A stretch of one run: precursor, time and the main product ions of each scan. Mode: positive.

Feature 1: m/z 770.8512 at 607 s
strong (>30%): 226.9510 294.9370 430.9153 362.9268
medium (5-30%): 363.9333 462.8750 159.0132 164.0057 353.0589 469.2982 498.8991 184.0714 408.0946 488.8817 244.9367 443.3177 704.4229 369.0499 235.1231 326.8932 469.3818 268.9545 396.8797 244.9803 442.8946 158.9580 185.0746 329.2975 124.9443 321.2363 432.8792 447.9095 216.9120 437.8705 500.8970 434.0974

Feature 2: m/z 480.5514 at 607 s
strong (>30%): 480.5474
medium (5-30%): 277.8521 349.1584 189.0102 216.9208 123.0408 269.1373 195.0968 477.3731 187.8982 367.2171 125.9474 192.0732 237.1166 335.8629 207.8750 228.2711 237.0618 243.9410 478.2997 474.0656 440.3477 263.1731 296.9006 478.3737 213.1097 274.8910

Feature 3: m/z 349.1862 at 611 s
strong (>30%): 349.1828
medium (5-30%): 120.0800 230.0559 334.2104

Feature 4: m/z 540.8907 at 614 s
strong (>30%): 200.9512 158.9650
medium (5-30%): 243.9307 135.0035 184.8925 515.9769 237.2233 385.2686 507.2756 140.0311 539.2968 336.9238 506.8051 202.9541 265.2554 425.1760 292.1824 296.2621 218.9206 475.3255 252.8759 520.3212 360.9351 337.9328 213.0333 187.0256

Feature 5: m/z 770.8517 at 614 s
strong (>30%): 226.9513
medium (5-30%): 362.9268 158.9633 430.8263 345.9108 169.7948 363.9206 185.0793 349.8900 436.8742 498.8980 470.8627 641.8273 694.7874 184.0708 227.9516 565.8166 336.9165 369.8901 492.3755 386.1559 229.9632 511.4077 755.5579 294.9378 411.2470 431.9341 393.2909 554.3483 703.4909 768.6113 107.9632 227.0631 568.8171 636.8004 295.9641

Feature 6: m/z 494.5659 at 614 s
strong (>30%): 494.5633
medium (5-30%): 271.9021 390.3084 270.3227 156.9490 235.0520 300.0006 343.8042 358.1502 209.0753 492.2607 461.2092 422.2731 158.9624 270.2998 318.7880 435.2617 183.0569 242.2831 357.1603 252.8822 385.1786 491.2986
weak (<5%): 336.2301 381.2946

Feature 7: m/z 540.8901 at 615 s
strong (>30%): 200.9514
medium (5-30%): 135.0012 276.9232 336.9862 343.2254 196.0899 269.9598 270.0776 133.9867 158.9626 356.8748 242.8474 201.9534 464.2748 311.9229 423.1900 385.1674 305.7710 261.1681 312.1585 352.2096 477.2804 197.9755 410.2310 226.9547 406.1900 251.1070 268.9439 281.1684 336.9277 340.2088
weak (<5%): 426.1100 294.8561 293.0375 407.2456

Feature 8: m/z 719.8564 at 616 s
strong (>30%): 226.9519 243.9401 158.9668
medium (5-30%): 310.9347 311.9228 378.9188 339.1891 268.9406 662.8040 317.1182 242.9342 336.9314 447.8955 200.9467 379.9205 522.5984 270.9745 320.9109 407.3540 535.2903 140.9559 201.9519 218.9208 273.1080 488.9243 667.1970 433.3708 489.8091 498.9065 517.7509 362.9117 277.8877 464.8324 483.2773 504.4070 409.9972

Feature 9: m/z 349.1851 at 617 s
strong (>30%): 349.1819
medium (5-30%): 222.2281 218.0383 215.1650 242.0757 217.0432 243.0614 332.1194 347.1706 230.0599

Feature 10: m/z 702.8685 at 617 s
strong (>30%): 226.9516
medium (5-30%): 362.9211 294.9386 432.8862 436.8828 433.9136 218.9196 489.4171 502.9106 228.9594 158.9653 227.9577 589.4003 375.9432 653.5475 670.4857 655.6045 595.9263 231.0631 243.9433 249.1618 383.0611 189.0451 320.8609 337.9586 132.9841 672.3834 368.8959 619.5035 645.5792 216.9207 277.1815 335.1802 410.7672 565.8926 700.4174

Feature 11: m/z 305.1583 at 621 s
strong (>30%): 264.1328 150.1291 178.0173 154.0658 290.1871 177.0150 293.1167 157.0119 212.2361
medium (5-30%): 151.8507

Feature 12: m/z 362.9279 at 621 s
strong (>30%): 158.9640 240.0569 121.0839 149.1358 90.9711
medium (5-30%): 159.9683 179.1076 297.1647 207.0896 361.1331 232.0572 123.0827 176.1396 347.2755 361.0348 361.1976 361.2503 329.2578 230.0607 226.9560 344.2300 289.2183 331.9319

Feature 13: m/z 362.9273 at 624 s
strong (>30%): 158.9618 109.1019 157.0145 126.9792 226.9531 149.0242 125.1002 170.0913 90.9750 297.1958 361.2089 230.0643 231.0731 232.0573 275.2047 102.9508 159.1187 189.1143 349.0359 361.0312
medium (5-30%): 359.1279 354.3691 240.0589

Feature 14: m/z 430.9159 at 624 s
strong (>30%): 158.9648 226.9516
medium (5-30%): 429.3113 415.2905 207.1327 91.9800 306.1690 135.1160 227.9532 118.9669 342.2282 311.3128 283.1920 312.3042 151.1526 322.3111 429.2393 411.2610 350.3533 153.0622 242.8483

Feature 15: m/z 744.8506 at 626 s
strong (>30%): 200.9552 336.9264 226.9486 404.9143
medium (5-30%): 221.9701 379.9114 310.9396 184.0736 227.9578 129.9834 333.9499 366.9148 472.9033 677.4503 265.9589 403.0755 514.8839 120.9697 432.8448 318.8642 683.4098 650.8746 240.1660 293.2044 306.8926 658.8188 264.9315 337.9294 439.1570 234.9058 236.9171 406.9139 494.5863 742.7308 266.9892 540.8066

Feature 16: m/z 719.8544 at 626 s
strong (>30%): 226.9504 158.9649 310.9283
medium (5-30%): 379.9088 200.9463 242.9352 468.3272 162.1474 648.5661 450.2614 374.8521 294.9379 362.9138 397.8703 493.2771 311.9159 311.0004 451.2247 622.7969 601.4727 266.2905 266.8462 378.9147 383.1547 175.9490 227.9548 363.2491 447.8986 419.2567 558.4609 239.9594 243.9458 302.9865 320.8610 394.2188 465.2143

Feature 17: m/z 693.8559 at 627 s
strong (>30%): 226.9496 216.9214 200.9530 336.9254
medium (5-30%): 362.9184 691.4711 294.9387 420.8833 285.0086 691.1354 691.4003 218.9161 353.9127 304.1510 404.9429 436.8613 357.1450 173.0805 268.9402 524.2139 227.9610 556.7682 607.4165 285.9244 631.5377 389.3454 502.8608 625.8740 251.1192 379.9005 284.8339 217.9204 289.9010 325.2673 108.0231 357.9315

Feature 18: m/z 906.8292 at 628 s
strong (>30%): 226.9479 430.9143
medium (5-30%): 294.9396 566.8889 498.9022 362.9236 401.9295 621.2581 363.0026 158.9625 353.2597 475.9768 243.0924 243.9405 363.9277 532.8801 362.8206 827.7272 257.9873 399.2091 842.7673 774.7371 200.9545 326.9173 769.5168 485.8925 362.9624 432.9068 768.9427 395.8958 634.8286 637.8508 345.8739 446.8767 483.2246 608.8847

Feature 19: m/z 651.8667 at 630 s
strong (>30%): 226.9512 243.9396
medium (5-30%): 175.9531 311.9367 324.9088 158.9621 193.1219 343.1071 362.9202 393.3022 339.2254 648.5808 314.8821 383.1816 437.8022 129.9878 584.4340 294.9407 140.9558 514.8744 289.1360 329.2357 346.1662 339.1375 454.1672 598.8444 310.9218 581.4405 515.3306 107.9632 251.1162 492.8525 296.2278 602.7126 263.1273 270.9775

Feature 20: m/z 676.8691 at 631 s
strong (>30%): 200.9516 336.9267
medium (5-30%): 150.1236 447.9018 265.9590 141.1023 270.9820 522.8389 268.9664 362.9188 569.4293 226.9489 218.9235 405.3331 158.9674 174.9550 268.9389 394.8824 337.9291 269.9693 420.8836 673.5546 673.5959 243.9493 337.1502 411.1742 471.0309 361.2904 367.2079 516.9354 271.0167 254.8925 366.9296 673.4359 395.8914 581.7954

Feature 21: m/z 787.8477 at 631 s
strong (>30%): 226.9477 243.9376
medium (5-30%): 158.9640 379.9261 447.9133 294.9400 362.9329 378.9141 446.9011 336.9400 430.9111 311.9296 516.1168 184.0721 310.9250 446.9394 242.9463 267.1483 309.9854 244.9400 200.9456 455.8481 784.6555 537.8296 232.8785 582.9026 581.3587 129.9878 462.8773 514.8735 515.7506 668.8710 731.4807 244.9792 259.1263 321.2385

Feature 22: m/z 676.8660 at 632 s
strong (>30%): 200.9524 336.9302
medium (5-30%): 270.9761 268.9473 158.9651 226.9528 404.9168 307.1856 310.9256 311.9336 294.9391 217.9414 129.9879 163.1093 243.9521 354.8814 361.2682 339.1708 517.8098 363.3441 582.8768 264.9186 337.9185 338.9290 407.2818 430.9052 320.8468 369.1866 515.8960 534.4205 202.9543 216.9173 392.1668 132.9039 266.8662 259.1394

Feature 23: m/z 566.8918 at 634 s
strong (>30%): 226.9501 158.9649
medium (5-30%): 294.9371 200.9505 366.8997 564.3270 173.0782 216.9210 197.9811 565.3676 507.2358 129.0526 297.2394 421.2273 323.1538 524.2149 301.1361 129.9857 137.0564 160.9662 181.1183 249.1557 362.2448 430.3437 239.1559 230.9271 159.9754 217.0756 385.1988
weak (<5%): 228.9445 228.0210 227.0484 362.8436 227.7566

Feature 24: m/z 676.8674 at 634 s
strong (>30%): 200.9509 226.9489
medium (5-30%): 404.9157 336.9241 472.8951 270.9745 294.9451 393.3039 327.1442 674.5891 268.9369 572.4736 337.9413 207.1320 384.9137 158.9702 319.9029 243.9435 269.9469 349.2058 434.8845 398.3510 351.1609 494.5555 201.9576 268.9668 319.0278 394.2963 447.9018 673.3749 267.1129 300.9807 216.9173 319.2696 604.3512 657.8438

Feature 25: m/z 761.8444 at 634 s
strong (>30%): 226.9511 216.9243 421.9039 200.9532 336.9395
medium (5-30%): 393.2909 354.8927 294.9348 420.8831 243.9341 174.9526 442.8725 402.8520 710.7630 366.9340 184.0710 218.9150 375.8470 291.9008 488.7616 284.9554 394.2940 430.9270 494.5644 353.9142 657.8897 158.9626 286.9274 362.3282 270.9745 352.8980 510.9359 268.9668 284.9120 189.0918 540.8809

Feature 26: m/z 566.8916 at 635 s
strong (>30%): 226.9509 158.9644
medium (5-30%): 227.9538 525.2103 256.2574 294.9369 129.9843 497.1293 267.1873 228.9561 505.2961 399.2166 162.9404 299.1462 323.1460 184.8870
weak (<5%): 370.8934 422.2238 174.9707 311.1427 358.3759 169.1082 184.0760 293.8689 303.9464 310.3148 501.4250 334.2040 406.3459 469.3177 523.2439 564.6003 482.8610 399.2444 551.2551 299.3149

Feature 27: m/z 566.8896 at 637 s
strong (>30%): 226.9512 158.9653
medium (5-30%): 294.9392 523.2117 227.9488 172.9813 222.1155 291.8940 107.9674 160.9687 193.0779 237.1010 228.9535 362.9288 201.9491 526.2855 293.2386 449.0588 90.9748 366.0463 325.0706 296.9307 524.2141 282.3243 419.3179 525.2862 252.8762 386.2384 280.9149 277.1750 503.4868 564.3128 336.9899 158.9977
weak (<5%): 161.9296 227.2133

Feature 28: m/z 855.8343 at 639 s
strong (>30%): 226.9510 447.9046 294.9368 430.9144 379.9104
medium (5-30%): 514.8976 378.9151 336.9276 362.9308 404.9133 519.0152 541.8950 791.5509 494.5575 498.8873 530.8701 404.9437 342.8606 446.9154 200.9520 582.8433 583.7878 369.8867 706.4824 129.9925 158.9643 311.9277 566.8638 243.9401 394.1556 443.9453 498.9175 793.5903 308.9671 310.9273 512.6917

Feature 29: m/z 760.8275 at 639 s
strong (>30%): 226.9517 200.9526 352.8917 265.9562
medium (5-30%): 158.9588 421.8973 294.9312 336.9232 542.9285 216.9232 420.8860 158.9733 488.8936 348.3472 276.9332 680.8423 250.8990 362.9497 472.9008 488.7792 462.8806 337.1726 353.9216 355.9244 419.3628 682.8482 287.9599 217.9414 437.1783 495.1044 489.8941 491.0433 696.3523 557.8640 617.8406 284.9386

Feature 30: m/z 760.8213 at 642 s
strong (>30%): 226.9521 488.8822 430.9178 498.8903 472.9053 336.9281 200.9491 352.8997 557.8817 294.9333
medium (5-30%): 624.8576 498.9324 393.3030 489.9206 540.8795 735.5153 404.9182 558.8623 420.8767 556.8632 609.8003 487.9931 584.8835 431.9521 436.8965 757.5366 490.8694 338.0364 447.8841 758.5869 608.8776 717.3323 401.2647 341.1317 418.9237 107.9677

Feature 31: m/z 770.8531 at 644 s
strong (>30%): 226.9507 294.9389 362.9275
medium (5-30%): 430.9085 158.9651 227.9548 129.9880 352.8861 184.0737 635.4813 401.2240 150.1336 429.3494 270.9794 498.8997 660.7464 200.9577 228.9476 326.9004 431.9325 174.9553 442.3702 421.2479 243.9435 567.3238 443.9203 680.7855 412.8434 559.5436 227.2044 433.9969 439.1573 447.9000 291.8771 500.8246 352.3368

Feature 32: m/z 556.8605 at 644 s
strong (>30%): 226.9484 158.9615 200.9492 216.9225
medium (5-30%): 469.9915 461.2142 536.5898 129.9880 214.9667 525.3685 299.1365 201.9548 259.9347 375.1799 554.8600 485.3623 217.9307 555.3477 359.8740 444.1426 90.9861 237.1501 209.0670 218.9180 347.1857 140.9513 285.9272 286.8770 305.1591 501.4706 554.3680 276.9366 284.8110 291.1907 554.2789 159.9729

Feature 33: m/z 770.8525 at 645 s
strong (>30%): 226.9532 362.9245 294.9430 430.9090 158.9662
medium (5-30%): 360.8680 243.9594 244.9520 299.0268 378.9211 135.0071 227.9511 295.0071 370.8908 446.1544 446.0284 344.8614 344.9131 244.9863 228.9419 184.0736 232.0297 546.8643 362.1319 367.0223 498.9254 574.8340 714.6373 488.8725 403.2242 515.1876 311.2210 500.8654 449.6587 499.8989 608.8911

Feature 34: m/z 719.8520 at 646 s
strong (>30%): 226.9496 243.9400
medium (5-30%): 379.9107 158.9658 160.9639 651.7797 397.3116 320.8759 159.9707 90.9730 505.8438 638.8981 661.4842 200.9778 294.9420 378.9165 174.9503 200.9528 472.2772 226.7400 268.9444 420.8646 655.5346 107.9635 377.1798 336.9300 380.9110 446.9409 447.9048 494.5608 328.8893 464.8677 417.4015 244.9520 700.5190 545.3760

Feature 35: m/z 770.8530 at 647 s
strong (>30%): 226.9532 362.9272 430.9220
medium (5-30%): 158.9679 227.9567 336.9730 429.3427 294.9346 369.0160 437.8878 411.1240 123.0409 439.1213 242.9226 400.2295 364.9824 461.0919 350.2008 282.8975 498.8950 436.8639 431.9303 569.9026 637.8084 281.2931 486.8954 727.5394 216.9181 249.1692 373.2486 452.8430 363.9224 216.9387 228.9574 261.1081 184.0771

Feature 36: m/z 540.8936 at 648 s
strong (>30%): 200.9507
medium (5-30%): 208.9491 158.9602 310.9187 160.9662 188.9906 226.9486 107.9758 253.1738 135.0010 235.1287 245.1448 539.2577 470.1122 197.0778 492.5352 136.0054 129.9835 270.9779 365.2054 351.0380 433.2634 120.9851 298.9162 538.5878 330.9999 361.0112
weak (<5%): 473.1809

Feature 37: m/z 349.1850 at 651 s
strong (>30%): 349.1831
medium (5-30%): 146.0888 224.0593 235.0887 107.9653 230.0614 269.0547 203.1044 183.0381

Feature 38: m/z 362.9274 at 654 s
strong (>30%): 158.9645 232.0641 177.1391 179.1446 226.9544
medium (5-30%): 231.0635 240.0536 308.2263 177.0888 117.0684 293.1776 201.1272 230.0595 194.9992 175.1424 233.0704 242.0544 148.1190 187.1539 232.8001 358.0605 360.0743

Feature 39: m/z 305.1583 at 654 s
strong (>30%): 305.1581
medium (5-30%): 303.1462 162.1274 303.2259 212.2357 174.1193 288.1729 303.2779 150.1288

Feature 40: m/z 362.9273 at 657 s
strong (>30%): 158.9589 226.9490 90.9774 91.1015 217.0335 307.2226 168.1695 193.1849
medium (5-30%): 361.2426 346.2650 231.0712 232.0526 148.1072 295.1077 349.1632 159.9696 233.0539 275.2058 345.2362 230.0536 240.0416 242.0592 361.1153 361.1607 191.8071

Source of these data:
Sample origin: Acropora yongei
Acquired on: maXis
Run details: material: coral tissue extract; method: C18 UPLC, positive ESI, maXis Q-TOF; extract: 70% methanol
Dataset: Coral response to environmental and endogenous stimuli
